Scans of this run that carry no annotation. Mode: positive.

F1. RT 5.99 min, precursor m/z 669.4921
669.4913 | 100
355.2361 | 3

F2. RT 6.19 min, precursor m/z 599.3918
599.3924 | 100
140.0688 | 13
495.2774 | 6
575.2940 | 5
514.2889 | 5
557.2736 | 5
137.0955 | 4

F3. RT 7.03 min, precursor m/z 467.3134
467.3125 | 100
317.2454 | 14
339.2200 | 8
149.0955 | 7
357.2318 | 5
465.3019 | 4
465.2508 | 3
318.2448 | 2
140.0653 | 2
150.0961 | 2

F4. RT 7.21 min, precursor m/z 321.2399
321.2391 | 100
265.1028 | 4

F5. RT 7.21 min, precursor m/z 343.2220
343.2217 | 100
341.2675 | 15

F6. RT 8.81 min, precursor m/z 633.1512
633.1492 | 100
357.0692 | 7
329.2475 | 6
223.0616 | 3
343.0144 | 3
235.1271 | 3
123.0411 | 3
355.0654 | 2
346.7903 | 2
356.0697 | 2
631.4850 | 2
281.0505 | 2
311.2889 | 2
193.0854 | 2
358.0669 | 2
207.0973 | 2
432.0847 | 2
137.0577 | 2
237.1147 | 1
184.8888 | 1
225.0680 | 1
361.0295 | 1

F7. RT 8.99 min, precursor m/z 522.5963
522.5993 | 100
184.8879 | 10
185.8910 | 5

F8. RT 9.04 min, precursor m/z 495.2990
495.3016 | 100
184.8860 | 14
242.8481 | 9
243.8515 | 5
226.9487 | 5

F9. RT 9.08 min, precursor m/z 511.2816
142.9376 | 100
256.2639 | 22
283.2623 | 14
184.8861 | 12
144.9351 | 7
228.2321 | 6

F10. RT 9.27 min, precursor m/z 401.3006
401.2994 | 100
311.2942 | 10
399.3051 | 7
243.0671 | 5
184.8877 | 4

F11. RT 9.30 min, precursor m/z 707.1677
707.1700 | 100
184.8897 | 5
200.9511 | 5
401.3000 | 4
356.0715 | 4
158.9612 | 4
538.5275 | 3
427.3113 | 3

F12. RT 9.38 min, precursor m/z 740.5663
740.5667 | 100
578.5139 | 5
738.5566 | 3
200.9512 | 2
579.5156 | 2
216.9218 | 2
429.2925 | 1
737.4990 | 1

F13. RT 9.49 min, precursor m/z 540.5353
540.5375 | 100
256.2629 | 78
283.2649 | 39
311.2969 | 38
284.2933 | 32
200.9516 | 31
312.2969 | 23
282.2828 | 22
537.6030 | 12
257.2660 | 12
538.5829 | 9
371.1584 | 9
299.3070 | 8
226.8767 | 7
281.2924 | 6
142.9379 | 5
302.3058 | 5
184.8882 | 5

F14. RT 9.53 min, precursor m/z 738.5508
738.5519 | 100
226.9526 | 7
216.9205 | 6
415.3141 | 6
200.9512 | 6
158.9616 | 4
184.8815 | 3
735.4905 | 3
413.3009 | 3
284.8111 | 2

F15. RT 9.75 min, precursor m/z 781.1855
781.1893 | 100
226.9504 | 23
216.9235 | 9
158.9632 | 8
219.0090 | 7
779.5134 | 7
80.9466 | 6
284.8181 | 6
355.0632 | 6
123.0383 | 5

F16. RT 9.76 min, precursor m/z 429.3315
429.3307 | 100
90.9763 | 12
158.9635 | 8
165.0901 | 4
184.8859 | 2
427.3113 | 2
226.9483 | 2
177.0977 | 1
191.1065 | 1

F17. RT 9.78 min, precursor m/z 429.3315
429.3294 | 100
158.9630 | 11
90.9763 | 10
226.9498 | 4
427.3066 | 4
184.8856 | 2

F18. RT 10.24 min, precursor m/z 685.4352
685.4343 | 100
226.9517 | 34
216.9215 | 27
158.9650 | 18
80.9478 | 10
663.1202 | 9
683.6401 | 8
617.4478 | 8
683.4470 | 7
200.9474 | 7
663.4529 | 6
662.7791 | 6
352.8970 | 6
682.5442 | 5

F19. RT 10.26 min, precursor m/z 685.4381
685.4371 | 100
216.9214 | 38
226.9483 | 34
218.9201 | 15
158.9655 | 14
617.4497 | 13
90.9748 | 8
284.8106 | 7
683.4328 | 6
200.9497 | 6
80.9477 | 6
324.2034 | 6
683.6353 | 5

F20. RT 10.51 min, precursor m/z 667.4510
311.2938 | 100
667.4534 | 59
226.9520 | 58
312.2941 | 28
158.9635 | 28
200.9524 | 20
90.9761 | 13
664.4468 | 11
216.9224 | 10
601.5181 | 6
294.9297 | 5
313.3037 | 5
283.2637 | 5
181.0802 | 5
128.9534 | 4

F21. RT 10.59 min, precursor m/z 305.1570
305.1563 | 100
249.1127 | 13
91.0533 | 12
303.1459 | 6
212.2327 | 5

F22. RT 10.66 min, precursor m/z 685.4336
685.4367 | 100
226.9508 | 27
216.9229 | 22
158.9652 | 10
352.8971 | 9
218.9206 | 7
682.5572 | 4
619.4656 | 4
200.9486 | 3
206.8901 | 3
342.8681 | 3
683.5707 | 3
90.9760 | 3
221.1154 | 3
683.4324 | 3
195.0984 | 3

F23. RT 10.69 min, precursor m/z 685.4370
685.4370 | 100
216.9228 | 23
226.9500 | 21
158.9625 | 11
218.9196 | 7
200.9523 | 7
90.9747 | 5
352.8948 | 5
683.4400 | 5
253.1415 | 3
410.8571 | 3
343.2260 | 3
221.1143 | 2
206.8934 | 2

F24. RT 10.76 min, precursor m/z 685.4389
685.4331 | 100
216.9223 | 22
226.9511 | 17
218.9180 | 9
158.9625 | 8
90.9754 | 5
123.0405 | 4
683.4306 | 4
410.8522 | 3
200.9510 | 3
619.4828 | 3
237.1124 | 2
682.5901 | 2
276.8787 | 2
343.2174 | 2
352.9086 | 2

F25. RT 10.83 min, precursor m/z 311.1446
309.3237 | 100
237.1081 | 97
253.1404 | 50
107.9640 | 49
251.1195 | 49
184.8841 | 48

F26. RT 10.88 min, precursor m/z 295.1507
90.9759 | 100
158.9627 | 34
179.0682 | 23
237.1084 | 19
226.9534 | 9
221.1150 | 7

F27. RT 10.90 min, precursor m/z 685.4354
685.4352 | 100

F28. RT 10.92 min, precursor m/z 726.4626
685.4347 | 100
686.4381 | 50
687.4413 | 12

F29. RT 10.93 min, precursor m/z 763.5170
226.9503 | 100
101.0699 | 99
216.9214 | 32
158.9626 | 24
352.8959 | 21
218.9199 | 14
420.8836 | 13
362.9281 | 13
422.8779 | 10
354.8928 | 9
102.0745 | 7
294.9351 | 6
200.9526 | 5
430.9055 | 4

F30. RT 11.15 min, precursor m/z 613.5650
613.5646 | 100
283.2621 | 73
284.2663 | 16
610.5779 | 16
226.9504 | 14
216.9212 | 12
611.5758 | 10
158.9635 | 9
90.9753 | 7
255.2311 | 6
311.2944 | 6
353.3589 | 5
200.9508 | 5
218.9213 | 4
195.0961 | 4
237.1108 | 4
270.9774 | 3
265.1020 | 3
611.4019 | 3
311.1378 | 3
181.0814 | 3

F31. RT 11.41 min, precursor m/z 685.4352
685.4357 | 100
226.9508 | 6
216.9214 | 5
158.9621 | 2
683.4319 | 2
195.1061 | 2
559.5117 | 1
237.1084 | 1
683.5951 | 1
123.0407 | 1
218.9192 | 1
135.0017 | 1
326.2749 | 1

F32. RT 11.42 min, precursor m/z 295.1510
90.9762 | 100
179.0682 | 29
158.9635 | 28
237.1085 | 21
235.0920 | 9
123.0383 | 9
236.0961 | 5
238.1122 | 5

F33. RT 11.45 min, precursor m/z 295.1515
90.9760 | 100
158.9620 | 42
237.1106 | 23
179.0669 | 20
226.9504 | 17
295.1513 | 7
235.0886 | 7
235.1267 | 7
195.1002 | 5
160.0318 | 5

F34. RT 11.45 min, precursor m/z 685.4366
685.4349 | 100
226.9501 | 6
216.9232 | 5
683.6312 | 3
683.4473 | 2
218.9207 | 1
137.0565 | 1
343.2271 | 1
367.2057 | 1
195.0968 | 1

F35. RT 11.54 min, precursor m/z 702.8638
226.9507 | 100
158.9628 | 26
362.9250 | 14
430.9111 | 5

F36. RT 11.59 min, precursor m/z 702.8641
226.9511 | 100
158.9626 | 21
362.9271 | 16
430.9097 | 8
90.9769 | 8
294.9387 | 4

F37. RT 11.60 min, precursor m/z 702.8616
226.9508 | 100
158.9632 | 32
362.9268 | 12
294.9391 | 6
90.9771 | 6

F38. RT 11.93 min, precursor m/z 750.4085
709.3802 | 100
710.3839 | 49
711.3807 | 46
712.3831 | 17
226.9484 | 11
216.9224 | 4

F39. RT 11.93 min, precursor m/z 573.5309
573.5292 | 100
216.9226 | 14
226.9498 | 10
162.9978 | 10
200.9523 | 9
158.9660 | 8
437.1920 | 8
237.1102 | 8
571.4117 | 7
571.5025 | 7
123.0424 | 7
221.1172 | 6
107.9651 | 6
90.9773 | 6
571.4639 | 5
132.9882 | 5
570.5895 | 5

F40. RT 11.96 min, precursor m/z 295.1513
90.9761 | 100
158.9630 | 45
237.1086 | 19
179.0651 | 13
226.9518 | 9
195.0995 | 6
295.1526 | 5

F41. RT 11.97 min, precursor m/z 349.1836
349.1825 | 100
293.1349 | 22
235.0898 | 12
347.1689 | 11
90.9767 | 9
291.1567 | 6
80.9461 | 5
347.2501 | 5

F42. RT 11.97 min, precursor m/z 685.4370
685.4358 | 100
226.9503 | 10
216.9213 | 9
158.9631 | 8
683.6303 | 3
683.4310 | 3
344.8608 | 2
683.5429 | 2
90.9764 | 2
218.9204 | 2
352.9018 | 2
243.9400 | 2
343.2286 | 2
200.9518 | 2

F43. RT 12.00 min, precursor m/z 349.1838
349.1801 | 100
235.0945 | 11
293.1345 | 10
291.1564 | 5
213.0132 | 4
91.0546 | 3

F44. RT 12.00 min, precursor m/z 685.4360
685.4354 | 100
226.9516 | 17
216.9221 | 11
158.9632 | 8
218.9216 | 7
683.6315 | 5
683.4257 | 4
200.9543 | 4
123.0416 | 3
221.1129 | 3
80.9464 | 3
206.8922 | 2
243.9394 | 2
90.9752 | 2
683.5651 | 2

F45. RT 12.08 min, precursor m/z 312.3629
312.3600 | 100
90.9772 | 19
158.9626 | 5

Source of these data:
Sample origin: Mus musculus
Instrument: maXis
Time: day 10
Sex: male
Material: feces
Extract: 50% methanol
Method: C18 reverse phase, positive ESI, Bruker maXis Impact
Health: healthy
Treatment: Salmonella infection
Study: SEED - Mouse Fecal Samples
